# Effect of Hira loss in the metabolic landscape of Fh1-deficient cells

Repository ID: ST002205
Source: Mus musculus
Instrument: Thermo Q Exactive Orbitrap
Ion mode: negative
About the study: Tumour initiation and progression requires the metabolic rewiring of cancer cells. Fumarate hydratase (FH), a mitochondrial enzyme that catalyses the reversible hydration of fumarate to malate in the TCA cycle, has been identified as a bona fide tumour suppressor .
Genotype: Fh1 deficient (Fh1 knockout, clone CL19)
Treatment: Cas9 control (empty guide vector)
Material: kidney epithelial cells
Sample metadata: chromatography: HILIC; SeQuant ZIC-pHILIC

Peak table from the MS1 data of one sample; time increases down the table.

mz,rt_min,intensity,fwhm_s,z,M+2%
436.284,1.48,6.6e5,8,1,-
582.343,1.48,5.6e5,9,1,-
584.359,1.48,3.8e5,10,1,-
429.081,1.48,3.2e5,12,-,-
464.316,1.48,2.5e5,8,-,-
779.566,1.48,2.4e5,19,-,-
480.311,1.48,2.4e5,9,-,-
462.300,1.48,1.9e5,9,-,-
735.532,1.48,1.4e5,12,-,-
372.161,1.48,1.3e5,12,-,-
500.280,1.48,1.2e5,5,-,-
314.141,1.48,1.2e5,21,-,-
224.057,1.48,1.0e5,6,-,-
873.608,1.48,9.5e4,14,-,-
556.327,1.50,8.7e5,8,1,-
438.300,1.50,2.0e5,7,-,-
554.311,1.50,1.7e5,7,-,-
542.348,1.50,1.5e5,7,-,-
176.844,1.50,1.4e5,22,-,-
409.237,1.50,1.0e5,6,-,-
568.363,1.50,9.3e4,6,-,-
242.177,1.52,9.7e5,6,-,-
241.051,1.52,1.9e5,5,-,-
220.793,1.52,1.1e5,15,-,-
540.332,1.52,1.0e5,7,-,-
329.161,1.52,1.0e5,14,-,-
330.172,1.52,8.6e4,9,-,-
418.189,1.52,7.2e4,7,-,-
333.078,1.54,8.5e5,6,-,-
386.183,1.54,3.1e5,12,1,-
219.171,1.54,1.9e5,27,-,-
261.114,1.54,1.6e5,9,-,-
167.038,1.54,1.4e5,6,-,-
410.113,1.54,1.3e5,16,-,-
317.140,1.54,1.2e5,27,-,-
347.093,1.54,9.0e4,13,-,-
153.092,1.54,8.2e4,13,-,-
83.014,1.54,7.2e4,28,-,-
171.103,1.56,8.7e5,5,-,-
269.104,1.56,8.4e5,5,-,-
